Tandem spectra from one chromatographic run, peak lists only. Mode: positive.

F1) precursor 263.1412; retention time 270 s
105.9952 : 13
162.9771 : 12
178.9484 : 13
191.0961 : 14
196.0530 : 12
199.0906 : 19
200.1011 : 100
201.1012 : 21
205.1171 : 13
209.1119 : 33
217.0740 : 13
229.0795 : 15
235.0162 : 14
263.1403 : 37

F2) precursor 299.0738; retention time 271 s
130.0395 : 6
144.9947 : 4
169.0507 : 6
202.0392 : 5
209.0450 : 5
222.8380 : 6
227.0486 : 11
227.1202 : 7
229.0334 : 6
250.9842 : 4
271.1712 : 5
281.1425 : 5
295.0084 : 6
299.0739 : 100

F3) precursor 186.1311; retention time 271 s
75.0285 : 35
79.0211 : 29
84.9601 : 28
99.0631 : 26
100.0371 : 19
102.9687 : 21
106.0086 : 20
127.0946 : 92
128.9500 : 25
145.1065 : 47
163.1175 : 100
170.0275 : 22
181.1249 : 48
186.1335 : 25

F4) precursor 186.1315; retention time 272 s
84.9594 : 41
89.0409 : 11
93.0333 : 13
125.9854 : 13
127.0923 : 27
135.0892 : 17
143.9984 : 8
145.1051 : 41
159.9771 : 9
162.0104 : 9
163.1159 : 100
181.1263 : 41
181.9506 : 7
186.1310 : 21

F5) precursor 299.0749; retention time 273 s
109.0233 : 9
123.0104 : 8
135.9306 : 9
177.0645 : 12
205.1216 : 14
221.9184 : 9
223.0374 : 9
227.0535 : 15
267.1464 : 9
269.0648 : 11
275.9274 : 8
276.0539 : 11
282.1474 : 8
299.0755 : 100

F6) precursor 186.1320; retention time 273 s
75.0262 : 6
84.9598 : 35
89.0455 : 6
95.0521 : 6
112.0374 : 5
127.0940 : 25
141.9682 : 6
145.1078 : 15
147.0312 : 6
149.1009 : 6
162.0077 : 7
163.1162 : 100
165.1110 : 8
181.1249 : 35

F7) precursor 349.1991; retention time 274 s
84.9624 : 13
121.0155 : 15
137.0081 : 36
176.0217 : 12
181.1258 : 15
185.0975 : 29
226.1730 : 12
239.1487 : 14
307.2079 : 37
308.2218 : 12
310.9684 : 16
322.1337 : 17
347.1846 : 46
349.2003 : 100

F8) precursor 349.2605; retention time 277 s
120.9958 : 25
123.0537 : 28
137.0096 : 48
161.0540 : 27
171.0172 : 30
185.0956 : 25
205.1084 : 32
214.0957 : 25
239.1118 : 31
255.0453 : 32
307.2128 : 100
308.2027 : 25
347.1828 : 29
349.2633 : 38

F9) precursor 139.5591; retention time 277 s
84.9598 : 25
88.0260 : 39
94.0670 : 31
96.0114 : 38
97.9941 : 27
116.9675 : 25
119.0443 : 69
126.0415 : 100
137.0527 : 25

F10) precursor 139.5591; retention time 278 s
92.0311 : 16
93.0380 : 23
98.0182 : 19
98.9592 : 28
99.0645 : 17
114.9791 : 16
116.0020 : 23
117.0387 : 23
117.9726 : 13
118.9199 : 9
121.1014 : 17
128.0520 : 20
131.9758 : 16
137.0541 : 100

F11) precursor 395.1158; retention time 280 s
103.0423 : 16
170.9798 : 6
179.8890 : 6
230.0213 : 6
245.0678 : 23
275.0648 : 6
294.0719 : 6
298.2186 : 6
305.0858 : 15
309.1367 : 6
347.7584 : 6
365.1012 : 9
375.0075 : 8
395.1196 : 100

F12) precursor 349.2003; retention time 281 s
118.9989 : 30
121.0145 : 26
137.0095 : 36
153.0015 : 24
171.0116 : 19
185.1000 : 24
203.0334 : 19
205.1062 : 45
239.1019 : 19
279.1505 : 23
306.0626 : 19
307.2116 : 100
309.0199 : 22
349.1981 : 88

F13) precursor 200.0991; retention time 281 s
84.9596 : 40
106.9980 : 17
111.1179 : 25
114.9514 : 20
116.0054 : 17
120.0508 : 17
128.9499 : 21
141.0919 : 17
149.0577 : 21
153.9775 : 19
154.1299 : 19
166.0429 : 18
166.9806 : 17
200.0994 : 100

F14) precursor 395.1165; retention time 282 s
103.0385 : 23
114.9500 : 16
135.0051 : 16
136.0776 : 21
189.0425 : 22
194.0097 : 18
204.9401 : 20
293.0978 : 21
305.0823 : 16
316.8485 : 21
327.0967 : 22
359.0999 : 17
371.4092 : 18
395.1158 : 100

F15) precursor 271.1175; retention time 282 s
77.0045 : 15
114.9869 : 10
125.0317 : 13
130.8984 : 17
134.9846 : 12
147.0673 : 14
156.9088 : 10
181.0400 : 10
206.9842 : 12
247.0917 : 13
249.0506 : 17
249.9834 : 11
253.9440 : 11
271.1209 : 100

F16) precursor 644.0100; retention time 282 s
194.8770 : 11
235.1075 : 12
251.0683 : 15
295.1277 : 15
340.9395 : 12
371.9738 : 12
378.4363 : 14
408.6529 : 13
544.0598 : 13
551.0331 : 13
563.0192 : 15
598.5327 : 14
620.8928 : 12
644.0029 : 100

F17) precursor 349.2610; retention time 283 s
121.0145 : 32
153.0044 : 33
163.1186 : 37
171.0136 : 23
172.0207 : 36
179.0670 : 32
185.0992 : 44
223.1237 : 29
232.0040 : 26
239.1130 : 50
259.1240 : 26
262.1237 : 25
307.2065 : 100
341.1238 : 25

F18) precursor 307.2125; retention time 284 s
113.0565 : 12
137.0095 : 48
146.0479 : 16
153.0045 : 12
154.0058 : 12
171.0127 : 21
223.1195 : 38
234.1149 : 13
239.1130 : 18
240.1103 : 11
241.1120 : 14
243.1009 : 13
265.0827 : 14
307.2169 : 100

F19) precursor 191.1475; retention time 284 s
77.0069 : 19
79.0226 : 64
88.9556 : 14
97.0645 : 13
101.0635 : 15
106.9030 : 14
116.0096 : 25
119.0017 : 18
123.0396 : 17
127.0893 : 16
149.0603 : 16
165.9932 : 20
169.9527 : 14
191.1477 : 100

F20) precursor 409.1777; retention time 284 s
144.9651 : 21
174.0800 : 14
180.9812 : 14
196.0205 : 16
230.9941 : 16
242.0881 : 14
247.0680 : 42
265.0521 : 16
265.0803 : 96
267.0757 : 25
283.0883 : 100
285.0907 : 17
407.2063 : 16
409.1803 : 15

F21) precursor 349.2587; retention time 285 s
137.0084 : 22
153.0014 : 20
155.0170 : 17
171.0186 : 61
183.1171 : 18
185.0980 : 32
206.0153 : 17
223.1209 : 31
240.9870 : 22
253.9984 : 25
272.9693 : 22
307.2128 : 100
347.1822 : 37
349.2597 : 40

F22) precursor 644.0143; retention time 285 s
152.8896 : 13
253.0783 : 16
253.1405 : 13
317.7783 : 17
345.9263 : 14
358.3052 : 20
440.9199 : 14
447.1638 : 15
489.1128 : 13
499.6568 : 16
523.7550 : 19
539.4405 : 14
559.5789 : 17
644.0107 : 100

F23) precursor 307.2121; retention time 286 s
96.0886 : 12
121.0188 : 23
125.0254 : 12
137.0086 : 32
146.9968 : 13
153.0046 : 41
171.0146 : 68
187.1234 : 12
203.0302 : 13
223.1169 : 17
228.2557 : 12
239.1127 : 66
305.2496 : 38
307.2138 : 100

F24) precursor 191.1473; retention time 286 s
89.0429 : 28
114.9175 : 14
116.0022 : 23
117.0097 : 19
124.0042 : 15
126.0452 : 18
127.0939 : 18
133.0632 : 14
156.9953 : 15
158.9944 : 18
163.0188 : 16
171.0143 : 22
182.0465 : 15
191.1466 : 100

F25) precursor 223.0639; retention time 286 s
107.0821 : 8
116.0031 : 9
123.0856 : 10
125.0118 : 8
131.0014 : 8
132.9623 : 8
140.0100 : 8
163.1166 : 15
172.9457 : 14
200.0986 : 100
205.0198 : 8
209.0232 : 9
210.8969 : 8
223.0631 : 19

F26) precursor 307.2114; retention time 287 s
113.0948 : 12
137.0068 : 16
141.0956 : 12
153.0041 : 58
155.0180 : 35
171.0138 : 58
172.0154 : 21
223.1150 : 14
229.0702 : 11
239.1180 : 20
273.1175 : 13
289.1800 : 15
289.2013 : 16
307.2124 : 100

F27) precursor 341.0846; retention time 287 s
134.9981 : 15
136.0477 : 16
165.0551 : 29
173.9765 : 15
189.1336 : 14
190.0208 : 14
200.0986 : 29
241.0661 : 15
277.1785 : 14
287.0062 : 15
301.1515 : 18
322.9837 : 14
329.1609 : 14
341.0858 : 100

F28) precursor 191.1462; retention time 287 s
79.0217 : 50
89.0427 : 39
105.9621 : 18
113.0367 : 17
116.0027 : 21
119.0254 : 24
124.0028 : 37
148.0345 : 17
151.9585 : 22
163.1082 : 21
169.9583 : 17
181.1224 : 27
186.9999 : 19
191.1440 : 100

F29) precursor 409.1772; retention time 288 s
156.0681 : 21
159.9786 : 18
162.9773 : 21
215.9181 : 20
230.0570 : 33
247.0677 : 27
265.0826 : 100
280.1135 : 19
283.0592 : 22
283.0856 : 30
285.0834 : 20
314.0964 : 16
407.1044 : 19
407.2061 : 36

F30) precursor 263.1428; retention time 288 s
116.0064 : 10
132.9628 : 6
147.0438 : 8
157.0843 : 7
158.0537 : 29
188.0568 : 7
200.1003 : 100
201.0984 : 13
209.1049 : 18
219.0517 : 8
221.0444 : 7
229.0985 : 6
241.0999 : 9
254.1357 : 8

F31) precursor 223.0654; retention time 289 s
107.0009 : 25
124.0092 : 13
125.0134 : 11
135.0460 : 16
154.9802 : 15
158.0513 : 23
160.9876 : 12
168.9797 : 12
181.1366 : 11
183.0641 : 11
191.0968 : 19
200.1001 : 100
201.1000 : 15
209.1016 : 23

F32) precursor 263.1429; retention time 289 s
116.0039 : 20
125.0089 : 19
158.0514 : 18
169.0527 : 10
172.9908 : 15
192.1043 : 12
196.9525 : 10
200.1001 : 100
201.0977 : 17
202.0983 : 9
221.1210 : 10
233.0672 : 10
239.7802 : 10
263.1457 : 23

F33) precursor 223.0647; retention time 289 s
100.9902 : 17
126.0089 : 20
129.8248 : 21
135.0955 : 19
141.0899 : 17
141.9594 : 21
191.0946 : 55
192.0932 : 17
199.1045 : 30
200.0990 : 100
201.1007 : 37
207.0375 : 25
209.1031 : 29
213.0833 : 24

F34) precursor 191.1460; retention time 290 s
75.0296 : 13
79.0201 : 41
84.9598 : 19
98.9865 : 14
123.0293 : 14
125.9613 : 13
126.9741 : 13
131.0876 : 13
149.9845 : 17
158.0554 : 25
159.0097 : 16
174.1431 : 15
177.0404 : 14
191.1475 : 100

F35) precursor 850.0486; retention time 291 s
173.0639 : 8
190.1275 : 9
228.9152 : 8
368.8160 : 7
368.9485 : 7
468.4662 : 8
503.0671 : 7
596.9735 : 11
675.9769 : 9
783.2929 : 8
808.0051 : 100
809.0094 : 7
835.4391 : 8
850.0488 : 20

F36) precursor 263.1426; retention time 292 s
116.0044 : 6
125.0103 : 6
130.9273 : 5
158.0483 : 5
167.0513 : 4
191.0950 : 8
200.0998 : 100
201.0687 : 4
201.0998 : 9
203.1100 : 8
209.1062 : 19
219.0750 : 6
241.0887 : 5
263.1429 : 18

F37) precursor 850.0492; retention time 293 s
162.9195 : 13
319.1169 : 13
376.1867 : 14
429.5089 : 14
456.0225 : 13
493.8179 : 13
611.2960 : 19
693.8467 : 14
701.4029 : 14
743.9838 : 13
801.2696 : 13
807.9971 : 100
809.0369 : 17
850.0612 : 30

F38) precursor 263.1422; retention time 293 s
115.0004 : 6
125.0072 : 6
151.9749 : 6
158.0516 : 9
188.0525 : 5
191.0896 : 8
194.9994 : 6
196.9619 : 7
200.0995 : 100
203.0172 : 7
209.1067 : 20
239.0203 : 6
241.0992 : 8
263.1438 : 10

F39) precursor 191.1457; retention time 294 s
84.9608 : 81
115.0736 : 38
116.0039 : 39
126.9968 : 29
127.0938 : 35
144.9864 : 54
149.9416 : 44
159.0676 : 47
163.1116 : 30
167.9488 : 31
168.9933 : 31
173.1401 : 36
176.0415 : 32
191.1448 : 100

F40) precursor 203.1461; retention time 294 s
77.0065 : 12
95.0141 : 23
107.0532 : 16
127.0230 : 10
127.0911 : 11
145.0634 : 12
145.1043 : 35
158.0521 : 11
163.1150 : 100
171.0902 : 11
181.1312 : 20
200.0999 : 33
201.0990 : 12
203.1501 : 13

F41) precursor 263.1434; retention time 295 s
106.9993 : 11
116.0064 : 13
125.0067 : 7
158.0520 : 9
167.0598 : 10
180.0348 : 6
182.0903 : 6
191.0914 : 8
200.1010 : 100
201.1087 : 6
209.1084 : 22
218.1065 : 7
225.0400 : 6
230.0115 : 6

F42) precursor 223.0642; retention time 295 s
98.9918 : 10
107.0005 : 13
125.0136 : 13
141.0295 : 12
149.0448 : 10
159.0813 : 11
171.0153 : 16
176.9850 : 17
180.0750 : 11
191.0985 : 17
200.1012 : 100
201.0944 : 14
209.0152 : 17
223.0649 : 12

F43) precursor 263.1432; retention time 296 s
114.9510 : 7
116.0041 : 8
124.0049 : 8
129.0156 : 5
158.0526 : 14
167.0574 : 9
192.0947 : 6
198.0956 : 5
200.1010 : 100
201.1013 : 19
202.1000 : 9
209.1022 : 10
241.0654 : 6
255.0954 : 8

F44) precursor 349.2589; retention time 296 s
97.0624 : 21
121.0116 : 66
137.0078 : 34
149.0240 : 24
153.0041 : 23
185.0964 : 31
199.0798 : 26
231.1003 : 22
270.1602 : 20
306.0672 : 21
307.2127 : 100
308.2269 : 35
347.1796 : 20
349.2589 : 33

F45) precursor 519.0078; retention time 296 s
123.0785 : 18
147.0853 : 17
155.0043 : 17
165.1284 : 19
194.0408 : 16
226.1013 : 17
274.9764 : 20
286.8063 : 17
391.1026 : 16
402.9736 : 16
414.4804 : 17
454.0063 : 24
498.4951 : 23
507.5065 : 100

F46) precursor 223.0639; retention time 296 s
116.0060 : 15
125.0114 : 27
126.0130 : 10
147.1193 : 11
158.0283 : 15
158.0549 : 28
167.0573 : 20
190.0742 : 10
191.0046 : 17
191.0962 : 18
200.0980 : 100
201.0975 : 29
207.0298 : 11
209.1059 : 21

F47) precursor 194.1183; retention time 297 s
89.0578 : 15
116.9633 : 15
125.0504 : 15
127.0756 : 14
135.0406 : 21
153.9566 : 21
158.9912 : 12
163.1167 : 15
175.0825 : 18
180.0747 : 12
180.8558 : 15
181.9894 : 13
189.0284 : 16
194.1200 : 100

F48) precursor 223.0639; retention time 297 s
82.0264 : 12
101.9500 : 10
116.9723 : 10
141.9574 : 15
158.0553 : 10
159.9720 : 13
165.0148 : 11
184.7967 : 13
200.0992 : 100
201.0959 : 17
207.0327 : 16
209.0951 : 15
219.0741 : 10
223.0672 : 19

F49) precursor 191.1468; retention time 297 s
79.0200 : 46
84.9579 : 18
103.0514 : 14
116.0065 : 16
125.0055 : 22
149.0464 : 32
150.0137 : 14
166.9689 : 20
167.0618 : 20
169.0103 : 16
169.0762 : 14
173.0236 : 16
176.0042 : 15
191.1464 : 100

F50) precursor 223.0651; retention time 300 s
116.0043 : 8
137.0106 : 8
149.1320 : 7
158.0521 : 19
159.9655 : 10
162.0561 : 8
167.0626 : 13
189.0678 : 8
189.1694 : 10
200.1002 : 100
207.0332 : 15
209.1041 : 11
210.0972 : 9
223.0625 : 10

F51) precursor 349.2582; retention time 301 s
121.0140 : 29
131.0947 : 14
137.0088 : 41
148.0677 : 15
153.0030 : 64
155.0197 : 31
167.0586 : 14
171.0154 : 39
185.0984 : 26
223.1186 : 28
225.0151 : 14
239.1096 : 26
307.2142 : 100
308.2149 : 26

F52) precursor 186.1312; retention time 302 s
75.0258 : 13
77.0075 : 6
84.9628 : 8
107.0506 : 5
125.9881 : 6
127.0952 : 7
145.1042 : 27
163.0291 : 5
163.0739 : 6
163.1164 : 100
164.1161 : 7
176.0826 : 4
181.1269 : 41
186.1314 : 21

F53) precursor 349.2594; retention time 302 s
121.0118 : 26
137.0072 : 54
137.0418 : 19
153.0059 : 51
155.0188 : 24
207.0899 : 18
207.1343 : 22
223.1188 : 57
237.0741 : 29
255.0944 : 22
307.2136 : 100
308.2143 : 38
347.1793 : 20
349.2598 : 20

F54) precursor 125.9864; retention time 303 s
84.9604 : 100
102.9719 : 11
115.0277 : 17
119.9950 : 14
121.9939 : 15
124.0359 : 11

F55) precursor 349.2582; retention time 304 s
137.0086 : 27
139.0070 : 11
153.0016 : 20
155.0179 : 10
158.9730 : 11
171.0159 : 14
185.1004 : 49
186.1052 : 21
223.1161 : 17
239.1187 : 19
307.2134 : 100
308.2153 : 18
309.9679 : 11
349.2588 : 29

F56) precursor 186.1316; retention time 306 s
75.0276 : 13
84.9609 : 15
89.0416 : 9
93.0386 : 12
99.0634 : 7
127.0940 : 25
128.0956 : 7
141.9588 : 10
145.1051 : 41
162.0076 : 8
163.1156 : 100
164.1174 : 7
181.1250 : 47
186.1328 : 30

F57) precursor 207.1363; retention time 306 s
84.9590 : 30
125.9867 : 40
143.9953 : 23
163.1162 : 23
164.1173 : 26
165.1061 : 18
174.0732 : 15
176.0789 : 15
181.1275 : 15
184.9930 : 13
189.1273 : 16
202.0582 : 13
202.9817 : 12
207.1371 : 100

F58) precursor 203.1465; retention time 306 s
95.0164 : 29
106.9999 : 20
114.9961 : 31
116.0021 : 23
127.0950 : 21
145.1045 : 60
158.0518 : 73
163.1164 : 100
176.9384 : 17
178.0580 : 22
179.0018 : 19
181.1269 : 63
191.1026 : 20
197.0185 : 20

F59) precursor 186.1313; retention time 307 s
75.0262 : 21
84.9602 : 20
93.0358 : 9
99.0623 : 12
121.0708 : 7
127.0954 : 31
145.1035 : 25
163.1149 : 100
164.1149 : 7
165.1196 : 5
167.1463 : 6
181.1253 : 28
182.1257 : 8
186.1301 : 25

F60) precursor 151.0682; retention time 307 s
89.0615 : 22
90.9023 : 33
95.0150 : 20
95.0487 : 18
102.0318 : 20
105.0376 : 21
107.0218 : 33
109.0185 : 18
110.0248 : 27
116.9686 : 46
128.0192 : 36
131.9279 : 25
137.0564 : 61
149.0642 : 100

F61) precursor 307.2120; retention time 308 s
118.9980 : 10
121.0132 : 14
137.0087 : 30
153.0045 : 13
154.0046 : 7
155.0185 : 8
171.0144 : 24
223.1199 : 31
239.1141 : 27
289.2105 : 8
290.2024 : 7
291.2006 : 8
305.1653 : 8
307.2129 : 100

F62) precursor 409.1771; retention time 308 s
116.0318 : 12
123.0812 : 15
188.0687 : 12
223.1216 : 13
247.0644 : 28
255.0926 : 16
265.0782 : 100
266.0856 : 20
283.0914 : 36
284.0899 : 20
288.0960 : 15
300.1123 : 12
359.8548 : 12
407.2091 : 38

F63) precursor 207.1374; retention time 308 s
80.0223 : 15
84.9613 : 19
109.0278 : 12
147.9858 : 12
155.1300 : 12
163.1275 : 17
164.1179 : 32
171.0316 : 11
182.1236 : 12
184.0829 : 14
192.9851 : 12
193.0198 : 16
205.1037 : 14
207.1364 : 100

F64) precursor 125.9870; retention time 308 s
76.0265 : 12
84.9596 : 100
102.9742 : 19
105.0381 : 10
114.0436 : 4

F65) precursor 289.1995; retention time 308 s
119.0009 : 17
121.0126 : 36
137.0090 : 90
138.0099 : 27
153.0033 : 46
155.0210 : 27
171.0157 : 93
172.0153 : 17
221.1037 : 14
223.1174 : 100
224.1209 : 20
225.1167 : 22
228.0877 : 15
239.1113 : 60

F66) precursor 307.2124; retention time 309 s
121.0136 : 16
137.0084 : 27
138.0123 : 6
139.0244 : 6
153.0058 : 14
155.0214 : 13
171.0144 : 24
172.0108 : 5
205.1118 : 6
223.1193 : 40
225.1015 : 5
239.1152 : 15
240.1190 : 6
307.2138 : 100

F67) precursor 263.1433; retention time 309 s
106.9998 : 9
114.9558 : 6
116.0048 : 18
125.0115 : 13
131.0362 : 7
133.0102 : 10
149.0480 : 9
158.0525 : 20
167.0566 : 12
191.0941 : 14
200.0985 : 100
201.1022 : 11
209.1025 : 10
263.1467 : 19

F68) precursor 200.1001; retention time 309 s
79.0194 : 11
95.0865 : 19
111.1243 : 14
130.9695 : 11
137.0530 : 13
140.0394 : 12
154.0317 : 13
155.0819 : 12
165.0121 : 10
167.0576 : 10
170.0012 : 10
181.0489 : 12
185.1574 : 14
200.0984 : 100

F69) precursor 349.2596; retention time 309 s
121.0140 : 50
137.0081 : 68
153.0045 : 31
155.0175 : 21
171.0128 : 48
205.1007 : 23
221.1045 : 14
223.1206 : 41
300.1399 : 15
307.2113 : 100
308.2087 : 19
309.2089 : 18
347.1846 : 15
349.2595 : 47

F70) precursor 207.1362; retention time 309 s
84.9602 : 11
117.0366 : 6
125.9899 : 5
143.9975 : 13
145.1063 : 5
146.0959 : 7
154.0569 : 6
163.1114 : 8
164.1191 : 11
165.1107 : 8
170.9993 : 5
177.1034 : 5
185.0175 : 7
207.1359 : 100

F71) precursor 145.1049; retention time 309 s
75.0260 : 26
79.0226 : 28
84.9407 : 17
84.9598 : 100
93.0378 : 37
116.0638 : 19
120.9811 : 13
121.0347 : 14
127.0988 : 20
128.0939 : 14
132.0391 : 19
135.0445 : 18
142.0446 : 15
145.1053 : 23

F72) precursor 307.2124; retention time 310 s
121.0130 : 36
137.0098 : 45
138.0082 : 13
153.0041 : 55
154.0031 : 9
155.0195 : 26
171.0138 : 48
172.0130 : 12
223.1174 : 44
224.1230 : 8
239.1154 : 21
263.9892 : 8
264.0783 : 8
307.2126 : 100

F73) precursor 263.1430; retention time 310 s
140.0409 : 6
149.0487 : 6
154.0068 : 5
156.9957 : 5
158.0556 : 7
167.0581 : 12
190.9495 : 6
191.0936 : 6
200.0989 : 100
201.0988 : 20
209.1016 : 8
213.8162 : 5
230.1549 : 5
263.1425 : 33

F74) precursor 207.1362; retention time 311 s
84.9593 : 60
102.9716 : 13
128.0969 : 15
135.0318 : 17
136.9296 : 16
148.0459 : 20
149.9425 : 13
164.1195 : 17
164.9524 : 13
165.1078 : 16
167.0634 : 14
182.1342 : 18
197.0586 : 16
207.1353 : 100

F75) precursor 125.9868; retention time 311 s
81.0712 : 7
84.9607 : 100
90.9480 : 12
101.0283 : 8
109.0662 : 6
121.0283 : 8

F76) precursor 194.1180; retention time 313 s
84.9618 : 16
112.9988 : 16
123.0379 : 18
135.0395 : 29
135.1147 : 16
148.9979 : 16
151.0911 : 16
152.9655 : 24
169.1091 : 16
169.9516 : 22
175.0735 : 17
181.0139 : 33
191.0231 : 19
194.1200 : 100

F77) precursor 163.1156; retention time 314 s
75.0123 : 31
76.0253 : 18
96.0063 : 34
101.0266 : 22
122.0559 : 26
137.0561 : 100
139.0814 : 22
140.9837 : 25
141.0044 : 22
144.9926 : 22
145.0880 : 18
146.0628 : 19
149.0653 : 36
160.0669 : 20

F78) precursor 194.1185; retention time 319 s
83.0867 : 13
107.0113 : 15
116.9291 : 14
118.0142 : 12
135.0431 : 37
139.0038 : 13
149.0143 : 15
150.0615 : 25
170.0598 : 20
177.0666 : 15
180.0112 : 12
186.9931 : 14
188.9717 : 14
194.1191 : 100

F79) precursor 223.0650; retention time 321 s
77.0039 : 28
125.9893 : 26
152.9537 : 36
153.0193 : 27
154.9234 : 31
160.9810 : 48
163.1528 : 35
185.1018 : 29
187.1382 : 31
195.0152 : 25
200.1018 : 41
207.0278 : 35
209.0105 : 100
220.0383 : 31

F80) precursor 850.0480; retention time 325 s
133.0862 : 6
219.1575 : 6
245.9354 : 11
373.0672 : 6
386.9092 : 7
386.9640 : 6
461.2312 : 5
586.5508 : 7
636.4683 : 5
655.9816 : 6
749.9342 : 6
807.9960 : 100
809.0024 : 10
850.0400 : 26

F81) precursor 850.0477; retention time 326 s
175.9900 : 16
245.9380 : 10
299.9228 : 9
382.9757 : 8
446.9806 : 7
517.0676 : 8
523.9594 : 9
764.1530 : 7
806.0667 : 8
807.8932 : 7
808.0014 : 100
808.9973 : 18
844.1241 : 11
850.0523 : 13

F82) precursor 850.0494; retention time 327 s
245.9433 : 7
258.9645 : 6
309.9604 : 5
352.0234 : 5
431.9550 : 6
564.0521 : 6
644.3206 : 5
655.9971 : 6
661.0811 : 5
670.9454 : 6
675.9879 : 6
807.9963 : 100
808.9893 : 20
850.0496 : 20

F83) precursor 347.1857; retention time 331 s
160.8924 : 14
228.0188 : 12
233.9178 : 17
237.0783 : 13
241.0198 : 14
247.0793 : 12
254.1113 : 14
268.0438 : 16
281.0061 : 15
309.2660 : 13
314.0445 : 13
328.0525 : 15
328.1572 : 14
347.1867 : 100

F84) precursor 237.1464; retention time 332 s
83.0111 : 19
107.0868 : 26
109.0275 : 18
137.0901 : 32
153.0004 : 21
179.1095 : 17
187.1029 : 24
188.9200 : 18
194.9394 : 20
208.1068 : 23
215.0291 : 21
215.9512 : 18
227.0072 : 19
237.1462 : 100

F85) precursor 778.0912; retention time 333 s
183.8999 : 21
254.1575 : 16
315.1784 : 19
358.6826 : 20
370.9293 : 21
397.3756 : 15
436.8686 : 15
476.0398 : 21
556.2991 : 18
585.9791 : 18
631.5801 : 20
693.9889 : 100
736.0521 : 39
740.9523 : 16

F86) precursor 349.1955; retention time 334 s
207.1203 : 13
219.1394 : 12
240.1732 : 10
243.0703 : 9
248.9937 : 11
249.1446 : 10
255.8465 : 13
264.0059 : 9
280.0789 : 10
286.9653 : 10
289.1232 : 11
326.0272 : 15
347.1870 : 37
349.2005 : 100

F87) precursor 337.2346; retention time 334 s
167.0146 : 13
180.9272 : 10
197.0099 : 13
206.1016 : 12
240.0831 : 13
257.0002 : 14
264.9886 : 11
265.8658 : 11
277.1369 : 13
287.2202 : 11
311.0222 : 11
319.2099 : 10
335.2207 : 31
337.2377 : 100

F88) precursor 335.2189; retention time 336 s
107.0085 : 19
119.0847 : 15
123.0376 : 15
209.0826 : 20
247.8770 : 15
287.1257 : 21
288.9009 : 15
305.0433 : 17
309.0556 : 19
323.0656 : 19
325.0679 : 20
328.1269 : 15
333.2081 : 32
335.2202 : 100

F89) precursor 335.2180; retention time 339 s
150.9722 : 17
179.8582 : 16
200.9756 : 18
202.9860 : 15
228.8566 : 14
247.0805 : 16
265.0775 : 19
279.0219 : 21
280.9817 : 18
305.1199 : 16
313.0928 : 15
327.4051 : 15
333.2089 : 39
335.2191 : 100

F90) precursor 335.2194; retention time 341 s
115.9785 : 14
146.0700 : 16
202.1041 : 15
208.0868 : 19
213.1198 : 15
243.0117 : 15
255.0072 : 16
257.0378 : 14
261.2228 : 15
273.2286 : 22
317.1340 : 15
317.9470 : 18
333.2036 : 83
335.2234 : 100

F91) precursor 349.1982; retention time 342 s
103.9748 : 10
132.9602 : 9
139.0053 : 8
160.9885 : 7
188.9798 : 7
205.1154 : 7
217.0750 : 7
230.2536 : 9
234.1084 : 11
329.1027 : 7
329.1674 : 7
339.1639 : 10
347.1795 : 9
349.1997 : 100

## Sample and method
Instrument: maXis 4G
Study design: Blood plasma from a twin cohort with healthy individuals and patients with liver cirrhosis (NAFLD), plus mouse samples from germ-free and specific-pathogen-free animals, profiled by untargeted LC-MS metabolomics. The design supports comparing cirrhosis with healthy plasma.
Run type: blank
Study: Nobel twin study blood plasma
Repository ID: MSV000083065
